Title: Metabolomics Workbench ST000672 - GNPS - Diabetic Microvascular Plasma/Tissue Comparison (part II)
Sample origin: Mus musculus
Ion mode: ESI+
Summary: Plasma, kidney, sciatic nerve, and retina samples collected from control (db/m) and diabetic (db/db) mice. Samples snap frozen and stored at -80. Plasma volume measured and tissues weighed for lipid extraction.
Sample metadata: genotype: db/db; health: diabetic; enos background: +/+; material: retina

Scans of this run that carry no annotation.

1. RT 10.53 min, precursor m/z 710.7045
710.7000 999
693.7092 36
693.6590 54
693.5717 72
605.6128 203
591.6553 50
591.6043 587
437.4360 529
423.4187 28
411.3702 42
411.3473 42
409.4027 167
395.3964 41
395.3801 116
381.3731 912
367.3604 220
111.1243 29
85.1007 19
83.0876 19

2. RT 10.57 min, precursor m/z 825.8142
752.7304 63
580.5353 73
579.5341 29
552.5065 999
551.5023 481
524.4745 64
523.4737 41

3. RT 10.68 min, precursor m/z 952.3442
952.3463 999
935.8104 38
935.7817 19
905.6257 27
875.6110 22
845.5366 59
651.5340 129
647.9548 252
646.9490 186
645.9568 28
645.9391 19
623.4944 24
621.2985 47
615.8978 103
614.8932 100
613.8799 49
607.5652 399
605.5422 21
579.5293 20
341.2990 17
311.2469 20
311.2314 19

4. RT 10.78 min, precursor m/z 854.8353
854.8228 999
781.7634 13
609.5738 8
581.5424 265
580.5372 223
579.5345 66
567.5245 10
566.5210 8
553.5101 150
552.5065 134
551.5035 40

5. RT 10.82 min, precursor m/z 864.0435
828.7115 555
786.6617 676
776.5524 269
762.6172 999
762.6039 266
592.5580 117
591.5645 352
590.5851 469
590.5680 351
590.5584 527
590.5320 644
564.5433 687
563.5232 114

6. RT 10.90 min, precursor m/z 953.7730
953.7783 547
871.7722 999

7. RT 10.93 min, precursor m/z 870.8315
870.8312 999
855.8222 13
853.8463 11
853.7327 5
810.5955 7
797.8102 5
785.5740 12
783.5794 6
685.6067 13
583.5463 126
582.5446 193
581.5427 152
580.5369 56
579.5339 12
184.0713 8

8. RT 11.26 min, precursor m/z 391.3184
279.1597 72
261.1489 20
167.0340 121
149.0236 999
121.0288 21
113.1330 21
71.0875 30

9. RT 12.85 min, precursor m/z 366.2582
279.0936 999
223.1098 22
201.0461 124
88.1131 580

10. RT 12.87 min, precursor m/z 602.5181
602.5148 999
600.5554 24
585.3469 58
585.3106 24
567.5231 23
555.2662 61
542.9260 26
542.2831 26
525.2202 87
507.1661 66
507.1479 24
441.3903 50
439.3375 25
416.2656 31
415.2474 37
413.2677 37
385.3210 32
357.0580 29
272.9379 46
212.1157 103
135.0635 26
88.1133 476

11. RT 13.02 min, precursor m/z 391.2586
279.1597 76
261.1487 23
167.0340 121
149.0236 999
121.0286 23
113.1330 22
71.0874 28

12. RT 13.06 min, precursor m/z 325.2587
325.2630 823
308.2648 61
308.2116 70
307.2238 96
283.1782 63
265.0945 43
265.0384 67
264.9909 165
242.1837 94
238.1558 216
224.1761 80
223.1050 120
208.1701 69
208.1438 42
204.9821 57
196.1415 103
181.0596 56
153.0981 51
137.0594 41
102.1304 42
88.1128 999
84.0818 49
